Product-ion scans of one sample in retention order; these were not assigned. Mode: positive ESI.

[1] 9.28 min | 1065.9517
391.286 = 1000
640.631 = 878
675.668 = 269
1048.866 = 212
149.021 = 149
279.160 = 123
809.588 = 107
310.305 = 79
408.306 = 63
680.622 = 59
167.031 = 51
675.533 = 45
387.191 = 44
781.553 = 42
736.958 = 41

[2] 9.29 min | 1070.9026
1070.891 = 1000
680.624 = 478
413.268 = 445
988.706 = 26
184.073 = 25
1052.871 = 21
1052.903 = 21

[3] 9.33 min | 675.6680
640.630 = 1000
360.353 = 155
675.665 = 145

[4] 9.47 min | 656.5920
369.353 = 1000
656.593 = 361
439.380 = 189
639.573 = 141
591.381 = 77
309.045 = 65

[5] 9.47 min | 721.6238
721.624 = 1000
580.536 = 104
59.062 = 70
451.217 = 35
661.589 = 11
616.157 = 10
661.507 = 8
184.074 = 8
88.115 = 5
661.531 = 5

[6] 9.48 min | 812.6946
197.081 = 1000
795.635 = 834
777.622 = 106
237.113 = 86
184.074 = 68
149.133 = 67
263.129 = 57
713.555 = 54
599.559 = 47
177.164 = 45
163.148 = 45
135.117 = 43
763.608 = 43

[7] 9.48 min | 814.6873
814.685 = 1000
797.644 = 186
197.081 = 107
519.447 = 62
184.073 = 54
597.493 = 49
198.084 = 47
517.428 = 42
779.637 = 20
521.460 = 16
493.431 = 14
573.494 = 13
599.504 = 11
515.415 = 11
199.088 = 9
237.111 = 9
796.545 = 8

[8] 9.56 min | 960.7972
649.521 = 1000
625.521 = 454
943.739 = 325
623.504 = 276
651.539 = 223
647.509 = 184
673.521 = 174
639.495 = 74
925.786 = 68
945.703 = 67
613.480 = 57
615.504 = 51
339.292 = 51

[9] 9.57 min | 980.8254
963.733 = 1000
655.489 = 118
291.232 = 82

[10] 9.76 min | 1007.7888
947.711 = 1000
949.719 = 698
88.113 = 155
922.701 = 111
990.860 = 99
623.502 = 64
925.719 = 61

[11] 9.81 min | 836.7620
836.755 = 1000
577.522 = 571
88.113 = 159
184.073 = 79
551.502 = 76
579.535 = 45
549.493 = 30

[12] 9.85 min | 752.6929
752.692 = 1000
88.113 = 208
717.700 = 20
717.671 = 16
734.757 = 14
735.463 = 11
735.511 = 11

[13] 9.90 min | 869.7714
550.492 = 1000
548.476 = 806
852.717 = 707
549.489 = 600
547.472 = 502
624.508 = 392
596.475 = 256
572.476 = 235
576.508 = 194
570.458 = 150
623.503 = 146
598.490 = 132
571.472 = 117
595.473 = 108
602.523 = 96
575.504 = 93
285.222 = 84
574.490 = 82
569.456 = 67
834.708 = 64
286.232 = 63
287.237 = 61

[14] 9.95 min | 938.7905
938.778 = 1000
627.536 = 330
625.518 = 137
921.756 = 91
339.289 = 37
623.499 = 34
615.496 = 34
617.516 = 27
603.535 = 26
88.113 = 18
651.539 = 17
599.507 = 15

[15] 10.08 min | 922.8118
576.508 = 1000
577.511 = 900
905.755 = 679
575.504 = 510
625.517 = 493
649.514 = 430
601.516 = 387
648.508 = 266
600.508 = 207
599.506 = 206
624.508 = 202
623.504 = 152
313.274 = 75
647.504 = 69
887.746 = 63
312.242 = 60
311.238 = 59
919.833 = 59
603.534 = 57
314.277 = 56
337.274 = 46

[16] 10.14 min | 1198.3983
1198.383 = 1000
88.114 = 131
952.732 = 53

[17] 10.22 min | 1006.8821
1006.874 = 1000
102.129 = 113
100.112 = 16
88.113 = 5

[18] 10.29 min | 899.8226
882.764 = 1000
578.523 = 853
600.508 = 750
602.523 = 660
626.524 = 652
576.508 = 601
604.539 = 512
577.520 = 497
599.505 = 381
575.505 = 343
601.520 = 330
625.520 = 295
603.536 = 249
598.491 = 140
864.753 = 137
339.290 = 86
313.274 = 86
550.492 = 72
552.505 = 69
597.489 = 69
287.238 = 66
628.539 = 56

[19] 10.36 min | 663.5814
663.574 = 1000
369.352 = 843
370.357 = 329
576.417 = 179
551.332 = 123
607.391 = 120
495.266 = 77
562.403 = 52
147.117 = 43
439.198 = 41
259.247 = 36
367.327 = 36
368.328 = 34

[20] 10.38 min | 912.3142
912.317 = 1000
608.861 = 262
607.853 = 231
609.867 = 217
610.875 = 155
611.882 = 120
612.885 = 80
613.892 = 27
606.849 = 15

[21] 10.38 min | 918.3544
613.891 = 1000
918.352 = 858
612.885 = 311
614.900 = 299

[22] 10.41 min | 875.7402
602.522 = 1000
576.506 = 889
578.521 = 888
601.519 = 693
575.503 = 667
577.518 = 644
858.764 = 373
604.537 = 81
840.752 = 64
263.238 = 60
872.989 = 44

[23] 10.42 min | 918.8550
613.892 = 1000
614.897 = 204
918.861 = 133
612.886 = 104

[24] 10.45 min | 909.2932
909.292 = 1000
605.842 = 132
606.844 = 111
607.853 = 96
604.839 = 92
603.533 = 87
608.861 = 85
609.865 = 74
601.519 = 53
610.868 = 50
599.504 = 42
611.876 = 40
577.514 = 39
627.533 = 38
612.884 = 20
575.511 = 16
605.541 = 13
907.758 = 9
883.770 = 9
900.781 = 8
603.809 = 7
900.833 = 5

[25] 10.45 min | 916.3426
916.339 = 1000
612.886 = 509
611.879 = 504
613.891 = 213
610.872 = 60
614.894 = 25

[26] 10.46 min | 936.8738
632.634 = 1000
936.869 = 510
918.863 = 222
264.268 = 134
614.621 = 99

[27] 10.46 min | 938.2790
938.269 = 1000
633.637 = 375
632.635 = 169
919.870 = 94
615.632 = 78
264.267 = 56
617.543 = 54
265.271 = 42
639.534 = 40
614.625 = 39
591.538 = 38
651.531 = 32
921.828 = 21
625.506 = 19
921.787 = 17
589.520 = 17
282.270 = 15

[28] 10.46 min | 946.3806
946.380 = 1000
625.499 = 47
88.114 = 20
610.859 = 9
89.115 = 5

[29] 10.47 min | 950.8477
605.549 = 1000
603.534 = 863
627.534 = 739
933.790 = 589
651.535 = 532
629.550 = 469
649.519 = 282
625.518 = 191
339.289 = 184
677.549 = 109
631.566 = 95
623.501 = 78
653.549 = 69
311.236 = 68
313.254 = 63
577.511 = 60
932.881 = 54
915.784 = 49
341.304 = 48
947.781 = 42

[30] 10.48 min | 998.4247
998.417 = 1000
102.130 = 60
938.599 = 57
88.110 = 46
100.111 = 39

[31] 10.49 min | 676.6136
369.352 = 1000
616.177 = 110

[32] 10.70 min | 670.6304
371.357 = 1000
670.630 = 741
372.362 = 634
370.354 = 588
373.365 = 241
369.349 = 97

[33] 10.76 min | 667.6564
370.356 = 1000
369.353 = 750

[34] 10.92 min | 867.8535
580.538 = 1000
579.535 = 547

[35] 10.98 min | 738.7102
738.702 = 1000
88.113 = 292
369.349 = 58
703.564 = 39
355.340 = 21
685.572 = 18
580.547 = 18
521.457 = 17
88.078 = 17
409.402 = 16
703.595 = 16
381.358 = 14
462.410 = 13
721.550 = 13

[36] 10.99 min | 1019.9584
1019.953 = 1000
369.352 = 469
737.700 = 47
937.820 = 29
731.674 = 20

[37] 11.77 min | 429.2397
429.241 = 1000
165.090 = 372
163.111 = 77
205.122 = 60
88.113 = 42
177.090 = 40
401.345 = 38
219.139 = 38
149.096 = 37
191.105 = 33
102.129 = 32
383.331 = 28
303.229 = 25
411.362 = 25
371.160 = 25
175.111 = 22
368.967 = 20
137.098 = 20
233.151 = 18
261.185 = 16
179.101 = 15
275.200 = 15

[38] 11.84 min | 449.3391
449.341 = 1000
59.062 = 504
102.128 = 29

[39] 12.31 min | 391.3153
149.023 = 1000
167.034 = 132
279.160 = 77

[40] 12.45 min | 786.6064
786.602 = 1000
184.073 = 140

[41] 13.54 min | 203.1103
102.128 = 1000
143.055 = 990
82.998 = 974
101.008 = 697
102.091 = 494
203.111 = 450
101.950 = 155
143.037 = 153
143.019 = 136
161.096 = 130
60.046 = 117
186.118 = 78
143.085 = 58
120.966 = 56
142.977 = 48
168.102 = 44
60.081 = 42

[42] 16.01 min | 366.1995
279.094 = 1000
88.113 = 569
366.198 = 342
201.047 = 99

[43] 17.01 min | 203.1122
82.998 = 1000
143.055 = 988
101.009 = 816
102.128 = 662
203.112 = 506
102.092 = 293
143.033 = 126
101.950 = 119
143.018 = 109
60.048 = 85
142.978 = 70
161.096 = 62
161.067 = 57
60.084 = 44

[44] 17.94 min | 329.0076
329.007 = 1000
98.984 = 975
252.998 = 430
174.992 = 394
251.002 = 203
176.988 = 186
88.112 = 55
312.149 = 47
270.146 = 45

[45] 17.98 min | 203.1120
143.055 = 1000
82.999 = 979
101.009 = 750
203.112 = 396
143.020 = 132

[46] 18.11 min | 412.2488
412.250 = 1000
100.112 = 867
88.114 = 199
395.276 = 94
325.289 = 85
291.991 = 83
253.150 = 79
395.383 = 72
313.151 = 59
325.276 = 50
325.229 = 40
83.085 = 38
289.976 = 38

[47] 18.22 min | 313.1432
149.023 = 1000
91.055 = 764
313.142 = 523
205.085 = 299

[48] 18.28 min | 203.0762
143.055 = 1000
82.999 = 964
101.009 = 766
143.018 = 144
203.076 = 88
161.065 = 63
111.002 = 43

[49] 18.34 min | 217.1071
98.976 = 1000
217.104 = 586
157.017 = 462
54.987 = 63
155.070 = 60
157.054 = 54
114.916 = 42
159.029 = 40

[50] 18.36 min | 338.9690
338.966 = 1000
256.963 = 644
158.996 = 339
98.975 = 294
219.053 = 228
159.033 = 145
219.018 = 123
174.938 = 89
219.087 = 76
218.948 = 73
180.978 = 66
279.107 = 64
279.066 = 53
216.952 = 41
218.921 = 39
172.938 = 38
102.129 = 37
278.954 = 36
127.083 = 35
257.002 = 33
278.980 = 31
198.958 = 31

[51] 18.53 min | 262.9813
143.055 = 1000
203.112 = 809
101.009 = 552
262.981 = 370
82.999 = 368
203.076 = 319
143.019 = 229
104.992 = 135
101.950 = 44
161.067 = 43

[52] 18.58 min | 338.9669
338.969 = 1000
256.964 = 622
158.996 = 398
98.976 = 290
219.054 = 231
159.033 = 173
219.018 = 171
174.938 = 72
219.090 = 70
180.978 = 64
279.054 = 58
198.957 = 42
214.954 = 42
279.074 = 41
102.129 = 40
154.934 = 35
279.109 = 35
216.985 = 33
218.941 = 30
256.128 = 27
256.998 = 26

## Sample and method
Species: Rattus norvegicus
Sample: strain: high capacity runner (HCR); method: RP LC-QTOF; time: 4 week of age; treatment: untrained control; material: plasma; sex: Male
Title: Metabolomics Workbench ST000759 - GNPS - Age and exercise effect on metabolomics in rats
